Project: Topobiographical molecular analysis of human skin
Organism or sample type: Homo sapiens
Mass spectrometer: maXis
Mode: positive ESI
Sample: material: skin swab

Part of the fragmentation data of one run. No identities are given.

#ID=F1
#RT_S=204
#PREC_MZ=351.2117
|M/Z|Intensity [%]|
|:-:|:-:|
|117.069|6|
|123.082|7|
|155.112|7|
|191.112|7|
|195.134|7|
|195.184|8|
|243.041|7|
|253.026|7|
|293.174|7|
|307.141|10|
|333.201|9|
|349.158|12|
|349.197|43|
|351.215|100|
$$$$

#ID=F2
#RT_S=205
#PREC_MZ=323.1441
|M/Z|Intensity [%]|
|:-:|:-:|
|99.043|7|
|108.070|10|
|156.049|7|
|157.014|7|
|161.064|8|
|217.105|9|
|229.086|8|
|235.121|7|
|261.103|7|
|277.181|7|
|294.152|7|
|303.161|11|
|321.169|21|
|323.145|100|
$$$$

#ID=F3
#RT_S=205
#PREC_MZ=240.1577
|M/Z|Intensity [%]|
|:-:|:-:|
|101.061|11|
|111.042|22|
|119.087|9|
|123.088|9|
|129.053|21|
|163.075|26|
|183.103|22|
|193.069|9|
|194.155|12|
|201.111|100|
|222.148|21|
|223.093|12|
|229.088|14|
|240.155|13|
$$$$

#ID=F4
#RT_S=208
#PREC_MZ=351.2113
|M/Z|Intensity [%]|
|:-:|:-:|
|123.079|9|
|126.826|7|
|141.012|9|
|155.034|10|
|170.057|9|
|171.065|16|
|172.069|10|
|177.092|9|
|181.135|12|
|225.113|12|
|228.088|7|
|253.106|10|
|349.198|34|
|351.213|100|
$$$$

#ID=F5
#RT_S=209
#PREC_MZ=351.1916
|M/Z|Intensity [%]|
|:-:|:-:|
|105.068|36|
|123.041|40|
|127.037|37|
|154.124|32|
|159.074|36|
|171.063|100|
|172.065|30|
|181.137|73|
|183.100|46|
|197.114|39|
|225.111|86|
|253.101|31|
|335.219|32|
|349.195|93|
$$$$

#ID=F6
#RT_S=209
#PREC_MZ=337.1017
|M/Z|Intensity [%]|
|:-:|:-:|
|125.097|3|
|134.067|3|
|149.102|3|
|151.114|3|
|187.082|3|
|192.100|3|
|229.081|5|
|265.100|5|
|291.192|3|
|296.136|3|
|298.072|3|
|335.146|6|
|335.181|40|
|337.103|100|
$$$$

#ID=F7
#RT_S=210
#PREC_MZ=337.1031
|M/Z|Intensity [%]|
|:-:|:-:|
|105.072|3|
|155.105|4|
|179.082|3|
|215.129|3|
|239.111|3|
|265.099|3|
|277.141|3|
|299.192|3|
|312.121|3|
|319.167|5|
|320.191|3|
|335.141|7|
|335.182|16|
|337.104|100|
$$$$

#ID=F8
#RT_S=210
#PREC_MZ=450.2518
|M/Z|Intensity [%]|
|:-:|:-:|
|109.100|40|
|121.067|47|
|161.127|42|
|191.104|51|
|219.139|46|
|239.122|44|
|247.092|85|
|249.146|74|
|277.105|100|
|277.152|58|
|395.282|65|
|431.163|49|
|447.229|64|
|448.236|87|
$$$$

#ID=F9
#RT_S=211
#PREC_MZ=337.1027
|M/Z|Intensity [%]|
|:-:|:-:|
|119.048|5|
|120.089|5|
|123.088|5|
|181.054|5|
|193.098|5|
|216.089|7|
|229.077|7|
|250.105|5|
|283.117|5|
|305.168|5|
|319.183|5|
|335.148|14|
|335.182|24|
|337.103|100|
$$$$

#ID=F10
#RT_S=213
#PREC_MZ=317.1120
|M/Z|Intensity [%]|
|:-:|:-:|
|98.973|12|
|105.032|32|
|107.049|12|
|113.058|9|
|149.059|100|
|150.061|19|
|152.987|10|
|185.037|16|
|201.004|17|
|267.086|12|
|283.186|10|
|299.149|12|
|315.173|13|
|317.115|98|
$$$$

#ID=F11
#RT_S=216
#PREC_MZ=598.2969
|M/Z|Intensity [%]|
|:-:|:-:|
|125.002|13|
|175.079|5|
|184.072|59|
|185.078|9|
|231.000|6|
|259.143|5|
|340.189|5|
|342.989|7|
|370.226|6|
|416.154|8|
|595.344|6|
|596.350|7|
|596.409|6|
|598.299|100|
$$$$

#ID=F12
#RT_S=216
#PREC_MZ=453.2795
|M/Z|Intensity [%]|
|:-:|:-:|
|102.063|8|
|126.028|10|
|148.075|9|
|156.947|10|
|211.014|8|
|265.111|8|
|309.136|10|
|353.111|8|
|377.167|8|
|385.194|9|
|451.228|16|
|451.267|53|
|451.324|10|
|453.280|100|
$$$$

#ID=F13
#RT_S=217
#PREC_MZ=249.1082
|M/Z|Intensity [%]|
|:-:|:-:|
|97.098|5|
|125.059|5|
|128.061|5|
|138.069|5|
|175.032|6|
|189.132|6|
|194.057|5|
|206.067|6|
|208.021|6|
|212.074|5|
|218.087|10|
|233.157|5|
|247.071|5|
|249.108|100|
$$$$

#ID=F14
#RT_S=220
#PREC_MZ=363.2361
|M/Z|Intensity [%]|
|:-:|:-:|
|105.031|100|
|143.108|46|
|151.039|30|
|163.073|60|
|164.079|39|
|175.067|30|
|181.053|36|
|195.097|42|
|203.128|40|
|217.139|76|
|277.108|49|
|307.144|39|
|345.224|79|
|346.238|36|
$$$$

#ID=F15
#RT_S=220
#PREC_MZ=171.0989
|M/Z|Intensity [%]|
|:-:|:-:|
|91.052|11|
|95.086|13|
|96.088|9|
|99.042|7|
|107.084|16|
|109.100|35|
|110.975|7|
|111.075|7|
|113.057|6|
|119.083|10|
|135.078|13|
|137.096|21|
|153.090|7|
|155.105|100|
$$$$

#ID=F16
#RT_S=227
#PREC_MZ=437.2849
|M/Z|Intensity [%]|
|:-:|:-:|
|209.148|11|
|213.111|22|
|214.104|14|
|232.141|13|
|243.165|11|
|389.196|11|
|391.215|10|
|399.209|12|
|399.249|11|
|417.217|14|
|417.249|12|
|435.237|44|
|435.276|15|
|437.283|100|
$$$$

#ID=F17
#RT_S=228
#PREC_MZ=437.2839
|M/Z|Intensity [%]|
|:-:|:-:|
|107.085|11|
|135.077|9|
|212.087|11|
|227.125|15|
|233.079|13|
|261.196|9|
|265.098|8|
|273.190|8|
|290.186|8|
|401.134|9|
|403.208|10|
|435.233|41|
|435.270|16|
|437.287|100|
$$$$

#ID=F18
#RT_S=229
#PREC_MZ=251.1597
|M/Z|Intensity [%]|
|:-:|:-:|
|97.991|5|
|107.056|5|
|119.081|5|
|135.114|5|
|151.115|5|
|161.081|6|
|175.100|5|
|187.028|5|
|227.098|6|
|231.179|5|
|233.106|7|
|233.153|6|
|235.168|9|
|251.162|100|
$$$$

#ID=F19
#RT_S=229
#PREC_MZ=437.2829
|M/Z|Intensity [%]|
|:-:|:-:|
|105.033|5|
|161.094|5|
|176.915|6|
|241.095|10|
|251.162|10|
|327.095|6|
|341.136|6|
|364.214|5|
|390.134|5|
|434.265|5|
|435.189|9|
|435.239|17|
|435.268|21|
|437.286|100|
$$$$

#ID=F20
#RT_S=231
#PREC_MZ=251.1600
|M/Z|Intensity [%]|
|:-:|:-:|
|111.077|5|
|139.071|5|
|154.096|4|
|160.988|4|
|163.109|5|
|164.108|4|
|169.125|5|
|173.122|5|
|190.121|6|
|191.109|5|
|218.111|5|
|233.154|10|
|249.143|16|
|251.161|100|
$$$$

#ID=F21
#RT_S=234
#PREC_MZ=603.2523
|M/Z|Intensity [%]|
|:-:|:-:|
|105.068|5|
|119.082|3|
|172.140|4|
|230.159|4|
|232.135|4|
|243.100|5|
|261.108|13|
|262.113|4|
|307.182|4|
|349.218|4|
|365.134|100|
|365.237|4|
|366.139|28|
|600.605|4|
$$$$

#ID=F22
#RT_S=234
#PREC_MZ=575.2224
|M/Z|Intensity [%]|
|:-:|:-:|
|183.120|6|
|261.107|18|
|262.110|9|
|321.681|6|
|335.179|8|
|337.103|100|
|338.108|51|
|339.110|7|
|351.122|10|
|365.136|18|
|376.720|7|
|439.156|6|
|522.344|7|
|544.385|6|
$$$$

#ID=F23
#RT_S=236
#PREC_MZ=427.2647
|M/Z|Intensity [%]|
|:-:|:-:|
|123.080|9|
|125.099|11|
|131.084|13|
|175.075|12|
|209.124|9|
|277.144|10|
|291.187|14|
|324.131|14|
|357.253|10|
|375.250|13|
|393.266|14|
|395.181|12|
|425.137|10|
|427.266|100|
$$$$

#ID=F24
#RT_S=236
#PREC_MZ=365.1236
|M/Z|Intensity [%]|
|:-:|:-:|
|99.045|46|
|119.052|46|
|141.095|48|
|164.116|52|
|167.068|72|
|171.099|52|
|195.101|46|
|207.093|69|
|291.155|56|
|318.125|46|
|327.215|67|
|346.093|54|
|363.179|93|
|363.215|100|
$$$$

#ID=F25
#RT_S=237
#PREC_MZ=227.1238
|M/Z|Intensity [%]|
|:-:|:-:|
|105.031|6|
|109.068|4|
|109.101|18|
|119.087|4|
|127.076|5|
|149.058|27|
|149.130|4|
|150.062|6|
|151.114|11|
|171.033|4|
|173.130|6|
|207.137|6|
|215.123|4|
|227.124|100|
$$$$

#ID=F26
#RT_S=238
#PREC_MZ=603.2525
|M/Z|Intensity [%]|
|:-:|:-:|
|153.066|3|
|197.010|3|
|261.108|12|
|295.087|6|
|363.218|4|
|365.136|100|
|365.193|5|
|366.138|24|
|367.105|7|
|367.138|5|
|367.195|3|
|385.118|4|
$$$$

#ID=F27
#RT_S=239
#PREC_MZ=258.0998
|M/Z|Intensity [%]|
|:-:|:-:|
|105.033|44|
|106.037|6|
|163.075|100|
|164.079|13|
|239.128|39|
|240.132|8|
|258.101|33|
$$$$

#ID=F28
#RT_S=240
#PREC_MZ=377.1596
|M/Z|Intensity [%]|
|:-:|:-:|
|105.033|7|
|149.056|5|
|160.990|5|
|179.001|6|
|215.020|4|
|258.101|100|
|259.103|3|
|260.095|6|
|295.085|6|
|296.085|3|
|313.094|6|
|375.211|5|
$$$$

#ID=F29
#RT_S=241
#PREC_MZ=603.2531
|M/Z|Intensity [%]|
|:-:|:-:|
|125.099|3|
|163.109|3|
|261.108|30|
|351.145|5|
|365.135|100|
|365.196|3|
|366.139|16|
|367.142|4|
|367.204|6|
|387.139|4|
|428.505|4|
|507.311|4|
|571.345|4|
|601.237|6|
$$$$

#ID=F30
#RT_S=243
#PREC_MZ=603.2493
|M/Z|Intensity [%]|
|:-:|:-:|
|105.035|5|
|167.037|4|
|197.005|9|
|261.111|23|
|298.676|4|
|340.174|3|
|365.136|100|
|365.192|5|
|366.139|18|
|366.206|5|
|367.106|10|
|385.118|16|
|421.173|3|
|515.201|4|
$$$$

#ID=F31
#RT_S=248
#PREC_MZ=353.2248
|M/Z|Intensity [%]|
|:-:|:-:|
|110.026|7|
|127.077|6|
|129.075|6|
|145.105|7|
|157.102|7|
|195.123|7|
|196.063|7|
|226.098|7|
|235.126|12|
|267.086|7|
|333.200|8|
|335.212|7|
|351.215|18|
|353.228|100|
$$$$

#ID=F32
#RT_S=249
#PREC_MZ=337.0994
|M/Z|Intensity [%]|
|:-:|:-:|
|121.061|6|
|124.087|5|
|149.049|5|
|153.091|7|
|159.117|5|
|188.092|6|
|188.125|6|
|214.095|7|
|247.196|7|
|279.153|11|
|295.152|6|
|303.063|6|
|335.218|12|
|337.103|100|
$$$$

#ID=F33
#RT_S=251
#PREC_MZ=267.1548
|M/Z|Intensity [%]|
|:-:|:-:|
|95.085|14|
|141.069|8|
|145.107|8|
|153.128|8|
|164.039|7|
|205.118|8|
|211.199|7|
|223.172|8|
|228.094|8|
|229.080|7|
|231.135|10|
|260.156|9|
|265.141|8|
|267.155|100|
$$$$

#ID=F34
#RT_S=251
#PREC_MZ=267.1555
|M/Z|Intensity [%]|
|:-:|:-:|
|109.027|9|
|143.105|20|
|165.110|8|
|185.067|8|
|187.046|8|
|194.086|9|
|196.105|8|
|223.133|8|
|230.113|8|
|244.111|9|
|249.146|12|
|251.182|8|
|265.147|15|
|267.155|100|
$$$$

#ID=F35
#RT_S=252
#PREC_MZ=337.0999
|M/Z|Intensity [%]|
|:-:|:-:|
|107.052|5|
|118.041|5|
|129.023|5|
|177.015|5|
|186.093|6|
|191.136|7|
|214.179|6|
|216.180|5|
|227.074|5|
|303.161|6|
|317.210|11|
|335.185|15|
|335.218|10|
|337.104|100|
$$$$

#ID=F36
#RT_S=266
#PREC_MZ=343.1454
|M/Z|Intensity [%]|
|:-:|:-:|
|105.033|55|
|106.037|7|
|123.084|12|
|161.134|7|
|163.074|100|
|164.076|19|
|165.089|9|
|167.107|7|
|219.081|8|
|249.226|7|
|289.177|9|
|291.204|11|
|293.208|7|
|305.171|9|
$$$$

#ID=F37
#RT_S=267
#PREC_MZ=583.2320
|M/Z|Intensity [%]|
|:-:|:-:|
|113.059|8|
|117.089|8|
|124.079|12|
|133.084|19|
|146.092|23|
|177.111|15|
|188.105|9|
|221.137|23|
|265.159|9|
|267.154|17|
|523.221|9|
|580.358|20|
|581.361|30|
|583.236|100|
$$$$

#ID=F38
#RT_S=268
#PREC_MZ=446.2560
|M/Z|Intensity [%]|
|:-:|:-:|
|99.023|14|
|145.067|45|
|147.047|16|
|189.094|15|
|227.126|19|
|233.122|24|
|241.143|13|
|245.135|14|
|253.141|13|
|277.144|14|
|321.172|100|
|322.178|26|
|412.235|20|
|429.248|39|
$$$$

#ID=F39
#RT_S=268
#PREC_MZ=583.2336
|M/Z|Intensity [%]|
|:-:|:-:|
|95.050|16|
|124.083|19|
|131.084|13|
|133.084|33|
|143.084|15|
|146.092|20|
|168.108|32|
|202.129|11|
|267.158|12|
|313.194|12|
|580.347|15|
|581.302|13|
|581.368|17|
|583.235|100|
$$$$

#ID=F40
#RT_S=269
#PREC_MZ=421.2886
|M/Z|Intensity [%]|
|:-:|:-:|
|127.144|10|
|133.070|9|
|171.098|10|
|185.132|10|
|191.068|11|
|195.137|10|
|197.013|10|
|209.119|11|
|261.108|39|
|271.160|10|
|347.211|10|
|419.232|13|
|419.277|29|
|421.291|100|
$$$$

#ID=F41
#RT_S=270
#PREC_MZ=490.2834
|M/Z|Intensity [%]|
|:-:|:-:|
|145.068|9|
|147.047|19|
|189.093|7|
|191.071|10|
|227.127|24|
|228.131|9|
|235.099|14|
|245.137|12|
|299.148|8|
|365.198|100|
|366.201|19|
|469.242|28|
|470.244|19|
|490.284|8|
$$$$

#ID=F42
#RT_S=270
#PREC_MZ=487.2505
|M/Z|Intensity [%]|
|:-:|:-:|
|103.023|16|
|111.079|14|
|145.067|14|
|147.049|18|
|183.095|14|
|191.072|14|
|227.126|80|
|243.122|16|
|245.138|22|
|299.146|23|
|365.197|70|
|451.235|25|
|469.242|100|
|470.246|29|
$$$$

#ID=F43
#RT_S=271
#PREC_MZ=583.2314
|M/Z|Intensity [%]|
|:-:|:-:|
|117.068|11|
|119.087|15|
|133.085|15|
|161.098|10|
|199.120|15|
|203.141|10|
|210.116|14|
|261.146|10|
|267.155|14|
|313.701|10|
|337.102|12|
|580.351|14|
|581.262|13|
|583.236|100|
$$$$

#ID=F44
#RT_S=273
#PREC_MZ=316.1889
|M/Z|Intensity [%]|
|:-:|:-:|
|105.033|25|
|107.049|14|
|143.107|11|
|149.059|100|
|150.060|9|
|151.110|11|
|157.092|6|
|199.031|6|
|221.101|6|
|232.138|6|
|244.170|6|
|279.202|6|
|280.194|11|
|283.184|6|
$$$$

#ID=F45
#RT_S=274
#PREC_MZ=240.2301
|M/Z|Intensity [%]|
|:-:|:-:|
|105.033|42|
|106.035|7|
|111.086|6|
|140.060|5|
|163.075|90|
|164.078|14|
|177.164|5|
|197.120|5|
|207.136|8|
|223.057|5|
|225.116|6|
|227.074|5|
|237.010|6|
|240.231|100|
$$$$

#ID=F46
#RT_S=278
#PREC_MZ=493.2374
|M/Z|Intensity [%]|
|:-:|:-:|
|129.059|7|
|147.051|9|
|167.109|9|
|188.084|8|
|192.102|7|
|194.105|8|
|227.155|10|
|262.115|12|
|300.221|9|
|317.210|8|
|411.224|8|
|491.269|9|
|491.296|19|
|493.241|100|
$$$$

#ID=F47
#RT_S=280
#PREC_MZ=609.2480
|M/Z|Intensity [%]|
|:-:|:-:|
|141.102|12|
|181.102|12|
|211.083|11|
|226.089|11|
|267.155|14|
|287.166|10|
|337.101|12|
|365.141|14|
|416.242|13|
|553.348|15|
|606.409|13|
|607.305|15|
|607.409|13|
|609.252|100|
$$$$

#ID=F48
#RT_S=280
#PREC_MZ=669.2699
|M/Z|Intensity [%]|
|:-:|:-:|
|161.063|10|
|169.101|18|
|183.107|13|
|231.025|10|
|287.166|10|
|337.110|12|
|345.165|14|
|387.163|10|
|506.796|10|
|514.334|10|
|545.943|11|
|605.329|12|
|666.421|12|
|669.271|100|
$$$$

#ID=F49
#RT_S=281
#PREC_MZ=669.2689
|M/Z|Intensity [%]|
|:-:|:-:|
|91.055|6|
|128.062|7|
|141.071|7|
|157.099|8|
|169.099|11|
|193.118|7|
|227.144|9|
|287.157|6|
|365.126|6|
|369.165|7|
|523.187|6|
|635.347|6|
|667.326|7|
|669.274|100|
$$$$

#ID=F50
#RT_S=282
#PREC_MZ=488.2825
|M/Z|Intensity [%]|
|:-:|:-:|
|97.072|12|
|119.083|16|
|227.126|97|
|228.131|16|
|245.137|64|
|246.145|18|
|261.108|15|
|277.171|21|
|283.154|25|
|284.157|18|
|453.248|100|
|454.247|36|
|455.256|12|
|488.279|12|
$$$$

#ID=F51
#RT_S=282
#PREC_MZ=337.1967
|M/Z|Intensity [%]|
|:-:|:-:|
|97.989|15|
|159.101|12|
|175.140|13|
|186.139|13|
|207.096|17|
|223.116|15|
|250.146|12|
|275.200|12|
|281.137|12|
|294.182|12|
|295.131|16|
|335.220|100|
|335.298|41|
|337.199|25|
$$$$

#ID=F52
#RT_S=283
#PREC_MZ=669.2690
|M/Z|Intensity [%]|
|:-:|:-:|
|125.097|18|
|129.064|15|
|158.106|17|
|167.083|15|
|175.119|13|
|227.119|14|
|247.159|14|
|288.290|20|
|298.272|12|
|309.145|18|
|343.181|13|
|500.305|17|
|667.320|15|
|669.271|100|
$$$$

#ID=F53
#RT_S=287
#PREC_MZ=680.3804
|M/Z|Intensity [%]|
|:-:|:-:|
|125.066|7|
|125.094|11|
|133.099|7|
|145.100|11|
|167.104|9|
|215.120|7|
|227.129|17|
|335.229|9|
|337.103|57|
|338.107|16|
|339.929|8|
|365.134|100|
|366.139|22|
|408.238|7|
$$$$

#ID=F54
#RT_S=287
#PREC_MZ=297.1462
|M/Z|Intensity [%]|
|:-:|:-:|
|107.085|17|
|194.069|16|
|199.075|19|
|211.075|20|
|223.074|12|
|231.073|15|
|237.093|41|
|263.192|13|
|277.215|14|
|279.137|36|
|279.197|14|
|279.229|29|
|280.141|22|
|297.147|100|
$$$$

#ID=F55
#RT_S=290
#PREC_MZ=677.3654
|M/Z|Intensity [%]|
|:-:|:-:|
|105.030|8|
|163.075|14|
|288.289|11|
|307.070|10|
|333.198|9|
|335.216|50|
|336.220|15|
|337.105|58|
|337.193|10|
|338.110|11|
|365.134|100|
|366.136|24|
|418.444|8|
|491.312|9|
$$$$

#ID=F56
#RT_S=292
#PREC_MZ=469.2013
|M/Z|Intensity [%]|
|:-:|:-:|
|105.071|14|
|119.086|6|
|147.117|14|
|165.131|4|
|208.153|6|
|233.082|6|
|261.110|6|
|295.189|6|
|297.201|6|
|409.185|7|
|415.254|7|
|435.322|5|
|451.290|5|
|469.204|100|
$$$$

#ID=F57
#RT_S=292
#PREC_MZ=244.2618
|M/Z|Intensity [%]|
|:-:|:-:|
|127.080|15|
|128.989|8|
|134.101|8|
|137.060|7|
|151.102|8|
|155.067|13|
|179.005|8|
|180.071|8|
|200.098|10|
|209.151|10|
|224.180|9|
|226.183|9|
|226.252|8|
|244.262|100|
$$$$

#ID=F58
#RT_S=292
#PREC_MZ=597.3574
|M/Z|Intensity [%]|
|:-:|:-:|
|109.104|11|
|161.098|10|
|163.075|11|
|165.088|14|
|183.127|14|
|194.053|10|
|205.149|11|
|344.154|10|
|435.289|11|
|477.285|11|
|495.271|11|
|543.332|12|
|595.341|25|
|597.361|100|
$$$$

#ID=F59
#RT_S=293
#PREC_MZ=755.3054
|M/Z|Intensity [%]|
|:-:|:-:|
|117.069|6|
|121.065|8|
|129.069|5|
|143.080|6|
|167.078|6|
|195.115|8|
|253.157|11|
|395.173|6|
|455.198|11|
|575.249|8|
|724.346|6|
|753.364|5|
|753.417|8|
|755.312|100|
$$$$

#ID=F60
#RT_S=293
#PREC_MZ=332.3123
|M/Z|Intensity [%]|
|:-:|:-:|
|105.033|33|
|113.094|6|
|130.080|4|
|148.979|4|
|149.059|100|
|150.065|10|
|152.121|4|
|279.223|5|
|280.248|4|
|291.193|4|
|294.277|6|
|295.282|7|
|330.144|4|
|332.315|13|
$$$$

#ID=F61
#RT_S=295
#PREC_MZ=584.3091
|M/Z|Intensity [%]|
|:-:|:-:|
|107.093|46|
|149.095|64|
|149.139|46|
|188.111|48|
|227.126|67|
|261.109|54|
|269.147|43|
|287.237|42|
|333.204|48|
|505.307|49|
|551.368|45|
|567.333|48|
|581.346|57|
|584.313|100|
$$$$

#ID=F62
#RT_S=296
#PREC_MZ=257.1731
|M/Z|Intensity [%]|
|:-:|:-:|
|105.034|30|
|105.052|9|
|123.081|15|
|127.075|9|
|139.041|9|
|141.091|20|
|163.074|100|
|165.080|14|
|173.057|9|
|217.196|9|
|225.125|10|
|225.155|9|
|228.106|10|
|240.121|9|
$$$$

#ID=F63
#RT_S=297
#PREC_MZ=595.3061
|M/Z|Intensity [%]|
|:-:|:-:|
|124.083|5|
|125.094|7|
|137.097|5|
|156.987|5|
|205.121|5|
|239.131|5|
|247.096|5|
|279.152|5|
|293.201|7|
|299.182|5|
|326.203|5|
|385.229|5|
|593.333|26|
|595.309|100|
$$$$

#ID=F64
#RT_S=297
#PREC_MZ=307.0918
|M/Z|Intensity [%]|
|:-:|:-:|
|123.082|11|
|147.080|9|
|202.993|9|
|203.115|10|
|209.164|10|
|264.112|11|
|267.092|9|
|273.880|11|
|278.072|10|
|290.206|10|
|291.191|13|
|292.262|9|
|305.140|13|
|307.094|100|
$$$$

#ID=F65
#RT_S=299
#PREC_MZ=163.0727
|M/Z|Intensity [%]|
|:-:|:-:|
|95.081|6|
|105.033|100|
|105.934|7|
|106.035|15|
|118.046|7|
|128.982|6|
|130.044|6|
|145.102|5|
|146.069|6|
|163.074|72|
$$$$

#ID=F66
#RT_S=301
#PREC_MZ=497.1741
|M/Z|Intensity [%]|
|:-:|:-:|
|107.087|12|
|135.079|12|
|169.117|8|
|171.098|8|
|261.107|37|
|294.148|10|
|308.186|9|
|337.204|9|
|352.163|9|
|447.303|12|
|459.769|8|
|463.284|9|
|494.283|10|
|497.178|100|
$$$$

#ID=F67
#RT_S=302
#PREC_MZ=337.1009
|M/Z|Intensity [%]|
|:-:|:-:|
|111.082|4|
|127.106|4|
|142.133|5|
|209.083|4|
|239.154|4|
|270.094|4|
|278.218|7|
|292.150|4|
|298.141|4|
|301.059|4|
|303.229|4|
|321.173|6|
|335.217|13|
|337.104|100|
$$$$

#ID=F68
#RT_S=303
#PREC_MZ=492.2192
|M/Z|Intensity [%]|
|:-:|:-:|
|105.034|40|
|117.090|58|
|118.094|10|
|149.059|100|
|150.064|19|
|193.084|70|
|194.087|8|
|211.095|10|
|265.105|15|
|293.143|10|
|341.100|41|
|342.111|14|
|399.141|11|
|490.316|8|
$$$$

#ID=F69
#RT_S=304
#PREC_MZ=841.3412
|M/Z|Intensity [%]|
|:-:|:-:|
|117.070|10|
|119.082|7|
|123.078|7|
|141.068|10|
|169.099|7|
|193.100|8|
|195.117|8|
|213.123|9|
|221.129|8|
|280.176|10|
|361.179|7|
|542.234|8|
|568.289|9|
|841.344|100|
$$$$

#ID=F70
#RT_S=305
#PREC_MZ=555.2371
|M/Z|Intensity [%]|
|:-:|:-:|
|117.070|8|
|125.096|5|
|131.086|7|
|227.132|4|
|227.165|6|
|245.136|5|
|338.104|4|
|455.242|5|
|503.333|5|
|505.345|7|
|521.339|4|
|553.295|11|
|553.331|4|
|555.241|100|
$$$$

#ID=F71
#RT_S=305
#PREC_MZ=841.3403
|M/Z|Intensity [%]|
|:-:|:-:|
|105.066|7|
|117.069|11|
|129.070|9|
|141.070|10|
|181.100|7|
|193.099|6|
|195.116|5|
|209.127|6|
|221.129|6|
|279.168|7|
|481.215|6|
|541.243|6|
|606.338|6|
|841.347|100|
$$$$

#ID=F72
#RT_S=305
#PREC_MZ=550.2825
|M/Z|Intensity [%]|
|:-:|:-:|
|117.068|28|
|131.084|44|
|145.101|14|
|173.130|72|
|174.135|20|
|233.151|87|
|234.159|14|
|337.104|22|
|413.218|22|
|473.240|100|
|474.247|34|
|547.347|26|
|548.352|20|
|550.287|18|
$$$$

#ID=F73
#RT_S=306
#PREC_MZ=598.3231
|M/Z|Intensity [%]|
|:-:|:-:|
|97.103|7|
|107.048|9|
|125.095|14|
|139.077|9|
|143.105|9|
|153.091|7|
|211.090|10|
|212.133|7|
|227.127|20|
|395.220|9|
|413.213|9|
|595.339|25|
|596.348|17|
|598.327|100|
$$$$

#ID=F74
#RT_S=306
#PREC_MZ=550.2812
|M/Z|Intensity [%]|
|:-:|:-:|
|119.086|13|
|145.099|15|
|173.133|61|
|174.134|11|
|233.151|55|
|239.133|12|
|337.101|26|
|338.105|23|
|413.214|18|
|473.238|100|
|474.236|21|
|475.245|13|
|547.350|15|
|548.322|12|
$$$$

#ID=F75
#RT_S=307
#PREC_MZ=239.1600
|M/Z|Intensity [%]|
|:-:|:-:|
|105.033|94|
|106.037|12|
|123.084|7|
|145.100|8|
|163.040|8|
|163.075|100|
|195.121|8|
|199.191|7|
|206.102|7|
|207.096|8|
|221.152|7|
|229.143|8|
|231.116|9|
|239.159|66|
$$$$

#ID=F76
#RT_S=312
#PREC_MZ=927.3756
|M/Z|Intensity [%]|
|:-:|:-:|
|181.102|12|
|187.112|14|
|190.077|13|
|209.130|13|
|219.123|12|
|305.189|21|
|447.209|14|
|507.237|14|
|511.337|13|
|567.260|17|
|747.307|14|
|786.350|14|
|923.020|14|
|927.386|100|
$$$$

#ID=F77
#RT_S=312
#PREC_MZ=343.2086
|M/Z|Intensity [%]|
|:-:|:-:|
|97.031|7|
|105.033|50|
|106.038|8|
|107.089|6|
|123.086|6|
|137.097|6|
|155.105|6|
|163.075|100|
|164.077|19|
|165.079|6|
|209.113|8|
|227.128|7|
|249.050|6|
|309.203|9|
$$$$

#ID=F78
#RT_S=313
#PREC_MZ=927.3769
|M/Z|Intensity [%]|
|:-:|:-:|
|129.071|5|
|131.084|7|
|155.084|6|
|193.105|8|
|219.122|6|
|247.145|6|
|447.208|7|
|507.230|7|
|628.293|6|
|687.303|8|
|747.332|7|
|923.444|9|
|924.429|7|
|927.383|100|
$$$$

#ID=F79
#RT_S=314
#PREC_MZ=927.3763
|M/Z|Intensity [%]|
|:-:|:-:|
|107.085|8|
|119.084|8|
|247.146|17|
|305.187|14|
|344.316|8|
|365.206|10|
|507.240|11|
|508.236|7|
|547.259|7|
|567.255|7|
|627.271|21|
|687.294|11|
|924.441|11|
|927.383|100|
$$$$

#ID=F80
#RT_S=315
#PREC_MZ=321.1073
|M/Z|Intensity [%]|
|:-:|:-:|
|105.070|1|
|160.990|1|
|176.081|5|
|176.167|2|
|177.090|3|
|183.108|2|
|197.198|1|
|203.081|1|
|237.148|1|
|249.146|2|
|254.133|2|
|278.142|2|
|283.211|3|
|321.109|100|
$$$$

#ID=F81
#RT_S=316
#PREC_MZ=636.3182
|M/Z|Intensity [%]|
|:-:|:-:|
|105.069|23|
|130.073|20|
|131.084|14|
|173.133|13|
|199.146|29|
|227.128|15|
|259.167|56|
|293.173|13|
|319.188|47|
|321.105|18|
|379.214|15|
|499.255|19|
|559.272|100|
|560.276|15|
$$$$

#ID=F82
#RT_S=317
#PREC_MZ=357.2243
|M/Z|Intensity [%]|
|:-:|:-:|
|104.939|7|
|105.034|31|
|109.100|14|
|134.062|6|
|157.090|6|
|159.109|6|
|163.075|100|
|195.098|9|
|243.115|6|
|259.194|8|
|313.099|8|
|321.271|8|
|341.195|8|
|355.275|9|
$$$$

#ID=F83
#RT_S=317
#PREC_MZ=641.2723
|M/Z|Intensity [%]|
|:-:|:-:|
|105.069|6|
|107.084|10|
|129.067|6|
|133.102|6|
|143.082|8|
|147.097|6|
|195.107|6|
|331.189|8|
|335.217|6|
|337.098|6|
|587.357|6|
|638.314|5|
|639.347|6|
|641.278|100|
$$$$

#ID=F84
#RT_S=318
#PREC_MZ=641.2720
|M/Z|Intensity [%]|
|:-:|:-:|
|129.068|7|
|131.087|5|
|133.092|5|
|145.100|8|
|157.101|6|
|199.149|11|
|282.275|7|
|299.190|8|
|300.285|6|
|319.198|6|
|349.220|6|
|638.322|6|
|639.255|5|
|641.278|100|
$$$$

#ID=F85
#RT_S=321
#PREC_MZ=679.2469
|M/Z|Intensity [%]|
|:-:|:-:|
|135.082|7|
|149.059|7|
|243.100|6|
|337.103|58|
|338.109|26|
|339.109|5|
|352.267|4|
|363.178|5|
|365.137|100|
|366.137|27|
|367.135|13|
|401.259|5|
|437.320|5|
|500.803|5|
$$$$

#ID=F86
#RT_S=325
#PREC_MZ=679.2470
|M/Z|Intensity [%]|
|:-:|:-:|
|143.085|4|
|231.137|3|
|337.104|47|
|338.106|12|
|365.135|100|
|365.227|3|
|366.137|21|
|367.144|4|
|465.298|3|
|677.411|5|
$$$$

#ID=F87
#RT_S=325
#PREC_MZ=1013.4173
|M/Z|Intensity [%]|
|:-:|:-:|
|117.070|7|
|129.074|8|
|145.100|7|
|159.078|7|
|207.114|7|
|211.149|7|
|251.130|7|
|260.153|7|
|593.275|13|
|653.294|11|
|713.313|8|
|773.331|10|
|1009.473|9|
|1013.418|100|
$$$$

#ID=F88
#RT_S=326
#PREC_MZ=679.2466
|M/Z|Intensity [%]|
|:-:|:-:|
|337.103|52|
|338.107|9|
|365.135|100|
|366.135|23|
|367.138|6|
$$$$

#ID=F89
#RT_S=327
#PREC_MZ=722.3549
|M/Z|Intensity [%]|
|:-:|:-:|
|119.085|15|
|129.071|14|
|141.070|15|
|155.084|13|
|225.164|36|
|285.184|15|
|345.203|55|
|405.230|24|
|406.228|17|
|411.236|19|
|645.309|100|
|646.311|23|
|647.317|13|
|722.362|25|
$$$$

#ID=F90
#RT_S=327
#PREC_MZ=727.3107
|M/Z|Intensity [%]|
|:-:|:-:|
|105.069|6|
|129.070|10|
|130.073|6|
|131.084|8|
|142.075|5|
|155.081|5|
|161.091|6|
|225.159|14|
|226.169|7|
|346.207|5|
|366.133|6|
|367.213|7|
|725.413|9|
|727.312|100|
$$$$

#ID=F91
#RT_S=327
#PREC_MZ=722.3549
|M/Z|Intensity [%]|
|:-:|:-:|
|121.102|14|
|141.069|16|
|157.099|12|
|169.100|20|
|197.132|9|
|225.165|22|
|285.181|36|
|345.206|43|
|405.226|19|
|645.310|100|
|646.316|34|
|647.315|10|
|705.437|10|
|722.358|36|
$$$$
